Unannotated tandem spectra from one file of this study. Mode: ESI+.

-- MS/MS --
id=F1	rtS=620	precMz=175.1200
|ProductMz|Rel. Int.|
|-----|-----|
|158.029|100.0|
|157.040|85.9|
|140.063|5.3|
|129.997|57.4|
|115.931|48.0|
|114.964|3.4|
|114.068|4.7|
|111.954|4.9|
|69.991|5.0|
|59.894|28.2|

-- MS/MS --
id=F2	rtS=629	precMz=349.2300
|ProductMz|Rel. Int.|
|-----|-----|
|331.159|3.1|
|194.006|6.5|
|175.063|100.0|

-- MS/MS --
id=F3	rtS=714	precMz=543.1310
|ProductMz|Rel. Int.|
|-----|-----|
|453.237|2.9|
|381.229|100.0|
|363.221|15.0|

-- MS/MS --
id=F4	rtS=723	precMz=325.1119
|ProductMz|Rel. Int.|
|-----|-----|
|307.076|6.9|
|288.863|100.0|
|271.028|22.3|
|258.804|14.4|
|253.019|7.4|
|247.160|3.0|
|162.835|9.7|
|144.925|4.8|
|126.993|3.2|

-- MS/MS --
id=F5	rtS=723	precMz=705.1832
|ProductMz|Rel. Int.|
|-----|-----|
|543.240|100.0|
|533.335|7.8|
|525.318|14.9|
|381.151|9.8|
|363.094|2.7|

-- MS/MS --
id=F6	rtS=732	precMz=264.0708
|ProductMz|Rel. Int.|
|-----|-----|
|246.114|100.0|
|228.095|22.5|
|200.168|4.2|

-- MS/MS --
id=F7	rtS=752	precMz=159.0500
|ProductMz|Rel. Int.|
|-----|-----|
|115.864|100.0|
|60.955|8.3|

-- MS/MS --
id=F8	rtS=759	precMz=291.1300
|ProductMz|Rel. Int.|
|-----|-----|
|273.092|3.2|
|256.153|2.4|
|231.263|2.7|
|193.064|14.8|
|175.093|100.0|
|158.119|2.5|
|157.036|2.5|

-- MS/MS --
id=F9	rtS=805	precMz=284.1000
|ProductMz|Rel. Int.|
|-----|-----|
|151.936|100.0|

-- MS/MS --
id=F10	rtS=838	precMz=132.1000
|ProductMz|Rel. Int.|
|-----|-----|
|85.943|100.0|

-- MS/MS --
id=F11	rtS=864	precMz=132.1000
|ProductMz|Rel. Int.|
|-----|-----|
|85.998|100.0|

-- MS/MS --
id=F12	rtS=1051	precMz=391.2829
|ProductMz|Rel. Int.|
|-----|-----|
|374.101|19.7|
|345.996|7.8|
|331.849|6.5|
|325.169|10.4|
|280.094|37.1|
|278.983|17.3|
|271.973|6.8|
|166.971|46.5|
|150.073|32.2|
|149.026|100.0|

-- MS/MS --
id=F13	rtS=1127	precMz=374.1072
|ProductMz|Rel. Int.|
|-----|-----|
|182.075|100.0|
|164.911|12.7|
|146.988|2.9|
|135.972|2.3|

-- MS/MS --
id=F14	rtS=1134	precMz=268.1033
|ProductMz|Rel. Int.|
|-----|-----|
|135.936|100.0|

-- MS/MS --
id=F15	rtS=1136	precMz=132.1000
|ProductMz|Rel. Int.|
|-----|-----|
|85.916|100.0|

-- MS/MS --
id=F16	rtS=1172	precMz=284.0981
|ProductMz|Rel. Int.|
|-----|-----|
|151.979|100.0|

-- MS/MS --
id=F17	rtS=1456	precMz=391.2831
|ProductMz|Rel. Int.|
|-----|-----|
|383.454|12.6|
|374.160|15.3|
|279.936|48.5|
|278.861|29.6|
|262.010|12.2|
|167.948|15.6|
|166.943|31.1|
|166.002|13.4|
|149.989|70.8|
|149.022|100.0|

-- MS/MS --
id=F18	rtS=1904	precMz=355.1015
|ProductMz|Rel. Int.|
|-----|-----|
|162.949|100.0|
|145.008|2.9|

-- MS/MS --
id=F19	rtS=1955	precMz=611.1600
|ProductMz|Rel. Int.|
|-----|-----|
|593.549|2.4|
|592.329|2.1|
|590.020|4.3|
|538.337|3.4|
|521.762|3.1|
|509.786|3.5|
|465.062|12.4|
|303.189|100.0|

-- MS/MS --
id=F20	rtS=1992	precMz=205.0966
|ProductMz|Rel. Int.|
|-----|-----|
|188.052|100.0|

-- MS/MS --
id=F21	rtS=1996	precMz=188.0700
|ProductMz|Rel. Int.|
|-----|-----|
|170.076|3.9|
|145.942|100.0|
|144.111|10.9|

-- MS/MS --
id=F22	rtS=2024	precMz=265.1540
|ProductMz|Rel. Int.|
|-----|-----|
|248.198|100.0|
|206.089|14.6|
|177.039|51.8|
|152.005|5.7|
|114.990|5.9|
|114.005|8.5|
|88.997|2.7|

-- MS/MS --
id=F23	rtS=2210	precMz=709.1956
|ProductMz|Rel. Int.|
|-----|-----|
|692.473|6.8|
|691.180|17.2|
|518.271|23.8|
|517.141|100.0|
|498.890|2.4|
|407.096|6.0|

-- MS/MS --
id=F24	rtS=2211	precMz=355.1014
|ProductMz|Rel. Int.|
|-----|-----|
|162.927|100.0|
|144.893|3.4|

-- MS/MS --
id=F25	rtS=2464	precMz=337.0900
|ProductMz|Rel. Int.|
|-----|-----|
|319.247|2.7|
|181.060|2.6|
|162.998|100.0|

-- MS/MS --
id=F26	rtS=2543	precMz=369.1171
|ProductMz|Rel. Int.|
|-----|-----|
|177.024|100.0|
|145.046|4.0|

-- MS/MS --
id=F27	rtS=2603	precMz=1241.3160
|ProductMz|Rel. Int.|
|-----|-----|
|1079.314|100.0|
|917.429|3.1|
|787.242|47.1|
|769.327|2.3|
|625.301|80.4|
|579.282|5.8|

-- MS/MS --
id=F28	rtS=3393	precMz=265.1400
|ProductMz|Rel. Int.|
|-----|-----|
|250.295|8.9|
|248.253|17.9|
|247.136|100.0|
|229.126|9.1|
|224.094|17.3|
|219.982|5.3|
|209.025|11.2|
|205.031|13.5|
|187.180|15.0|
|173.192|5.1|

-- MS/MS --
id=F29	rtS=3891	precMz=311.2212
|ProductMz|Rel. Int.|
|-----|-----|
|293.203|100.0|
|283.306|2.8|
|275.305|16.7|
|223.113|3.5|
|213.079|3.4|
|211.133|5.0|
|197.088|3.7|
|195.089|2.7|
|170.988|18.7|
|125.034|3.3|

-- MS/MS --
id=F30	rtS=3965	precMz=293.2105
|ProductMz|Rel. Int.|
|-----|-----|
|275.206|100.0|
|257.143|4.1|

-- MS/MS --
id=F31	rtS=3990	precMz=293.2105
|ProductMz|Rel. Int.|
|-----|-----|
|275.207|100.0|
|257.269|4.6|
|239.251|2.2|
|237.132|2.0|
|147.035|2.2|

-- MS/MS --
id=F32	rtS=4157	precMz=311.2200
|ProductMz|Rel. Int.|
|-----|-----|
|293.202|100.0|
|290.837|2.3|
|275.337|13.5|
|265.125|2.4|
|253.196|3.9|
|197.122|2.1|
|171.133|2.0|

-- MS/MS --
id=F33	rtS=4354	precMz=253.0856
|ProductMz|Rel. Int.|
|-----|-----|
|239.111|29.1|
|238.177|14.4|
|236.068|23.9|
|226.177|15.3|
|218.105|13.3|
|208.129|11.9|
|206.132|10.9|
|151.969|68.6|
|150.901|100.0|
|129.114|15.1|

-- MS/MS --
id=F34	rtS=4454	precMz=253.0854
|ProductMz|Rel. Int.|
|-----|-----|
|253.088|100.0|
|239.132|1.2|
|236.207|3.7|
|225.065|1.2|
|217.968|1.2|
|208.101|1.5|
|176.064|1.3|
|152.051|5.3|
|150.988|10.5|
|130.094|1.1|

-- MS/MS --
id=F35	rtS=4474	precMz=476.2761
|ProductMz|Rel. Int.|
|-----|-----|
|458.330|5.4|
|335.318|100.0|

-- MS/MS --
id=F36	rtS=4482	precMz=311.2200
|ProductMz|Rel. Int.|
|-----|-----|
|293.216|100.0|
|275.292|15.1|
|269.257|4.3|
|255.185|3.1|
|253.226|9.7|
|247.220|4.7|
|237.074|3.5|
|213.139|2.2|
|211.120|3.4|
|143.088|2.8|

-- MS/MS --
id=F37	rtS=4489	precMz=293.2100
|ProductMz|Rel. Int.|
|-----|-----|
|275.201|100.0|
|257.289|9.7|
|247.241|2.2|
|239.172|4.5|
|237.094|4.7|
|222.961|2.1|
|189.050|2.2|
|171.028|4.9|

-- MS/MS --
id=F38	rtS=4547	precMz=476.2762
|ProductMz|Rel. Int.|
|-----|-----|
|458.355|100.0|
|415.239|7.8|
|335.382|63.2|
|261.319|3.4|

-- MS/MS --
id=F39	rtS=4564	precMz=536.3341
|ProductMz|Rel. Int.|
|-----|-----|
|518.527|100.0|
|184.005|42.4|

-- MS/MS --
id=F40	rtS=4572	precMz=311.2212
|ProductMz|Rel. Int.|
|-----|-----|
|293.203|100.0|
|275.222|27.9|
|257.120|2.3|
|253.098|9.2|
|251.206|3.0|
|169.055|2.2|
|155.081|2.1|
|139.054|2.1|

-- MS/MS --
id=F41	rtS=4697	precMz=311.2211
|ProductMz|Rel. Int.|
|-----|-----|
|293.217|100.0|
|275.296|16.6|
|235.187|2.9|
|215.060|3.3|
|211.222|5.4|
|167.017|2.1|
|155.000|4.4|

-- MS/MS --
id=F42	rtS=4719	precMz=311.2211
|ProductMz|Rel. Int.|
|-----|-----|
|293.218|100.0|
|275.173|13.8|
|253.021|5.1|
|251.234|3.2|
|225.157|2.8|
|222.886|2.9|
|197.056|4.7|
|195.079|2.2|
|171.055|8.2|
|142.992|2.4|

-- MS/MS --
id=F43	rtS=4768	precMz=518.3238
|ProductMz|Rel. Int.|
|-----|-----|
|501.469|26.4|
|500.431|76.0|
|185.113|5.9|
|184.046|100.0|

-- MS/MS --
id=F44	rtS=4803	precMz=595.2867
|ProductMz|Rel. Int.|
|-----|-----|
|577.249|22.2|
|559.268|6.6|
|335.405|100.0|
|317.351|4.9|
|261.202|5.2|
|260.265|2.3|

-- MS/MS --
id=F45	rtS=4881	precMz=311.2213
|ProductMz|Rel. Int.|
|-----|-----|
|293.218|100.0|
|275.280|16.3|
|253.237|4.2|
|211.126|3.8|
|197.214|2.1|
|195.129|2.4|

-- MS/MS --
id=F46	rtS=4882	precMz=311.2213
|ProductMz|Rel. Int.|
|-----|-----|
|293.219|100.0|
|275.194|16.0|
|253.098|3.7|
|251.085|2.3|
|211.052|3.6|
|197.099|5.1|
|183.185|2.4|
|155.105|2.0|

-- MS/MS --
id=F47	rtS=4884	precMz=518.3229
|ProductMz|Rel. Int.|
|-----|-----|
|500.484|100.0|
|184.013|26.5|

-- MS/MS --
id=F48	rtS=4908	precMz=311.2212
|ProductMz|Rel. Int.|
|-----|-----|
|293.278|100.0|
|275.188|5.3|

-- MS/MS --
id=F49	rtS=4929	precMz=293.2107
|ProductMz|Rel. Int.|
|-----|-----|
|275.208|100.0|
|257.283|6.4|

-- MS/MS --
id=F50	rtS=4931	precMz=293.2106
|ProductMz|Rel. Int.|
|-----|-----|
|275.207|100.0|
|257.208|5.4|

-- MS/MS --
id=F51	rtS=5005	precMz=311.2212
|ProductMz|Rel. Int.|
|-----|-----|
|293.272|100.0|

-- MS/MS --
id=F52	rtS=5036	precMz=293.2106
|ProductMz|Rel. Int.|
|-----|-----|
|275.201|100.0|
|257.153|5.8|
|247.254|2.1|
|237.047|5.6|
|170.906|2.7|
|169.058|3.4|
|151.127|2.5|
|120.952|2.5|

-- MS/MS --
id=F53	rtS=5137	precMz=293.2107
|ProductMz|Rel. Int.|
|-----|-----|
|275.196|100.0|
|257.306|10.2|
|247.253|4.5|
|219.245|4.7|
|187.122|3.0|
|176.999|3.7|
|171.100|3.0|
|159.172|3.3|
|124.989|2.9|

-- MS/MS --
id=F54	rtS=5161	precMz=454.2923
|ProductMz|Rel. Int.|
|-----|-----|
|436.241|100.0|
|393.183|3.7|
|313.403|53.4|

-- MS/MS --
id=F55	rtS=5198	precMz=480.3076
|ProductMz|Rel. Int.|
|-----|-----|
|462.350|100.0|
|423.303|3.8|
|420.484|2.1|
|390.359|2.3|
|320.989|2.9|
|216.205|2.5|
|198.085|4.0|
|179.851|4.0|

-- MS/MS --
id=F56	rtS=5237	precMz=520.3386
|ProductMz|Rel. Int.|
|-----|-----|
|502.530|89.1|
|184.040|100.0|

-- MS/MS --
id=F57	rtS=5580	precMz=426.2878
|ProductMz|Rel. Int.|
|-----|-----|
|410.292|29.5|
|408.886|23.0|
|408.285|100.0|
|359.097|28.2|
|324.241|33.6|
|323.143|16.5|
|298.833|29.0|

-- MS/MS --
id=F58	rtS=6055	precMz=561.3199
|ProductMz|Rel. Int.|
|-----|-----|
|543.532|3.5|
|347.303|100.0|

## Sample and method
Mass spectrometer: LTQ-FT
